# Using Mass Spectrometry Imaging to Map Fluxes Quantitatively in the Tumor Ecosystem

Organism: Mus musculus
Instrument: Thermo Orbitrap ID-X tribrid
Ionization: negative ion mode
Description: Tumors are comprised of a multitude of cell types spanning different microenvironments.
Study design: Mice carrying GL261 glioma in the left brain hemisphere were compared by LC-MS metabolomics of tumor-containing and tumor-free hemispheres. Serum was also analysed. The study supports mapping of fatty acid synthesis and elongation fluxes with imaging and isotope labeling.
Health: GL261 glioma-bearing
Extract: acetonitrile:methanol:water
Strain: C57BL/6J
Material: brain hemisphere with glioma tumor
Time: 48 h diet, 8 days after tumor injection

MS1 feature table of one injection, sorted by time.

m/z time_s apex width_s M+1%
870.589 86 4.8e3 25 -
886.556 86 3.5e3 25 -
232.925 86 1.9e3 13 -
87.045 86 1.8e3 9 -
109.996 86 1.5e3 21 -
108.996 87 3.1e4 19 -
109.041 87 4.5e3 15 -
846.580 87 3.8e3 17 -
138.019 87 2.4e3 15 -
74.025 87 2.1e3 32 -
129.055 87 2.1e3 15 -
115.002 89 8.1e3 27 -
77.970 89 6.8e3 32 12
71.014 89 6.4e3 23 -
92.021 89 5.1e3 8 -
77.013 89 4.0e3 25 -
134.894 89 3.8e3 23 -
83.025 89 3.7e3 17 -
130.944 89 3.6e3 10 -
763.504 89 2.2e3 10 -
145.014 89 1.6e3 17 -
93.973 89 1.6e3 38 -
97.041 89 1.4e3 45 -
100.933 91 6.0e3 10 -
121.029 93 1.0e4 10 -
79.030 93 7.4e3 32 -
91.021 93 3.6e3 10 -
148.906 93 1.8e3 10 -
138.987 93 1.4e3 8 -
116.035 93 1.4e3 26 -
82.030 93 1.3e3 36 -
93.001 95 2.6e4 28 -
95.980 95 2.4e4 32 -
75.962 95 1.3e4 47 -
151.040 95 8.8e3 15 -
92.022 95 8.2e3 8 -
112.984 95 7.8e3 17 -
114.934 95 6.6e3 8 -
101.061 95 6.3e3 25 -
146.908 95 5.0e3 10 -
195.906 95 4.4e3 15 -
795.560 95 3.3e3 42 -
130.087 95 2.9e3 15 -
867.551 95 2.8e3 13 -
138.019 95 2.5e3 21 -
68.996 95 2.4e3 11 -
154.087 95 2.2e3 32 -
738.510 95 1.8e3 25 -
857.511 95 1.4e3 23 -
820.573 97 2.4e4 25 -
87.009 97 2.3e4 17 -
117.928 97 2.2e4 10 -
96.977 97 1.4e4 53 -
835.534 97 8.4e3 23 -
276.932 97 6.7e3 17 -
792.542 97 4.0e3 23 -
848.602 97 3.5e3 15 -
748.529 97 3.0e3 21 42
885.553 97 2.9e3 17 -
871.582 97 2.2e3 15 -
819.553 97 2.1e3 11 -
116.934 97 2.1e3 13 -
110.025 97 2.1e3 17 -
275.935 97 2.0e3 17 -
90.010 97 1.7e3 25 -
170.997 97 1.6e3 11 -
79.957 97 1.5e3 8 -
149.028 97 1.4e3 13 -
154.947 99 1.1e4 17 -
198.954 99 1.0e4 21 -
133.991 99 7.6e3 10 -
258.921 99 6.4e3 23 -
311.168 99 4.4e3 19 -
93.009 99 3.4e3 25 -
663.567 99 3.1e3 13 57
87.004 99 2.9e3 27 -
868.574 99 2.8e3 15 -
239.140 99 2.6e3 27 -
162.982 99 2.2e3 36 -
464.315 99 1.9e3 13 -
750.539 99 1.6e3 13 -
125.900 99 1.5e3 13 -
792.595 99 1.5e3 23 -
582.341 101 6.0e3 19 34
524.279 101 4.9e3 15 33
336.898 101 4.2e3 40 32
95.025 101 2.5e3 43 -
97.931 101 2.0e3 23 -
199.954 101 1.4e3 19 -
112.051 103 3.1e4 32 -
114.934 103 1.2e4 15 -
151.040 103 1.1e4 11 10
480.310 103 1.0e4 17 22
584.357 103 7.3e3 17 40
325.184 103 4.6e3 54 -
123.902 103 4.6e3 17 -
599.321 103 2.8e3 17 46
197.958 103 2.6e3 23 -
265.148 103 1.8e3 25 -
339.199 103 1.8e3 23 -
571.291 103 1.7e3 12 -
118.927 105 5.9e3 17 -
436.284 105 4.4e3 11 -
500.279 105 4.1e3 15 36
288.778 105 3.5e3 11 -
462.299 105 2.6e3 15 -
242.176 105 2.1e3 19 -
170.997 105 2.0e3 19 -
96.009 105 2.0e3 36 -
133.992 107 3.1e4 10 -
117.928 107 2.7e4 10 7
121.029 107 2.5e4 8 -
452.279 107 1.3e4 11 -
190.054 107 8.7e3 10 -
114.936 107 5.8e3 15 -
478.295 107 5.4e3 13 29
87.008 107 4.4e3 8 -
80.965 107 3.7e3 17 -
663.570 107 2.8e3 11 62
248.080 107 1.8e3 30 -
83.024 109 2.2e4 8 -
134.047 109 1.3e4 32 13
147.066 109 8.1e3 9 -
122.033 109 7.3e3 7 -
110.975 109 4.1e3 10 -
87.045 109 4.0e3 7 -
159.066 109 4.0e3 19 -
171.066 109 3.9e3 23 -
188.093 109 3.1e3 6 -
117.927 109 2.3e3 17 -
80.917 109 1.6e3 15 -
88.004 109 1.5e3 47 -
158.082 109 1.4e3 17 -
145.014 110 2.9e4 6 -
111.009 110 2.6e4 5 -
187.109 110 2.0e4 5 -
205.035 110 2.0e4 5 -
131.035 110 1.8e4 9 -
129.055 110 1.8e4 6 -
101.024 110 1.6e4 6 -
129.018 110 1.6e4 6 -
71.014 110 1.5e4 7 -
241.083 110 1.4e4 5 -
133.050 110 1.2e4 7 -
157.014 110 1.1e4 9 -
122.976 110 8.7e3 7 -
92.022 110 7.8e3 15 -
143.035 110 7.7e3 9 -
113.024 110 7.6e3 6 -
159.030 110 7.4e3 7 -
204.064 110 7.3e3 17 -
72.993 110 6.7e3 7 -
98.025 110 6.0e3 45 -
130.023 110 5.7e3 5 -
79.957 110 5.5e3 9 -
145.050 110 5.2e3 11 -
139.003 110 5.1e3 5 -
78.967 110 4.8e3 13 -
83.014 110 4.7e3 6 -
99.020 110 4.7e3 25 -
73.029 110 4.6e3 9 -
89.013 110 4.5e3 11 -
123.045 110 4.4e3 6 -
99.008 110 4.2e3 15 -
74.991 110 4.1e3 9 -
103.004 110 4.0e3 7 -
178.051 110 3.9e3 27 -
161.045 110 3.8e3 9 -
131.071 110 3.5e3 7 -
173.082 110 3.4e3 7 -
125.024 110 3.2e3 6 -
125.035 110 3.1e3 17 -
173.045 110 3.0e3 7 -
108.996 110 2.9e3 7 -
177.040 110 2.7e3 13 -
127.040 110 2.7e3 19 -
203.092 110 2.6e3 9 -
175.025 110 2.2e3 11 -
89.044 110 2.2e3 9 -
217.108 110 2.1e3 9 -
113.061 110 1.8e3 9 -
84.009 110 1.7e3 13 -
148.040 110 1.7e3 13 -
175.097 110 1.7e3 7 -
199.061 110 1.4e3 7 -
186.045 112 2.3e4 7 -
166.017 112 1.4e4 7 -
481.751 112 1.3e4 5 -
481.246 112 1.1e4 5 -
173.496 112 1.0e4 9 -
378.241 112 8.6e3 9 -
113.035 112 6.7e3 5 -
160.061 112 6.5e3 9 -
89.029 112 5.1e3 9 -
191.019 112 4.9e3 13 -
221.030 112 4.5e3 13 -
180.034 112 4.4e3 7 -
130.931 112 4.3e3 7 -
151.051 112 4.2e3 9 -
140.986 112 3.4e3 11 -
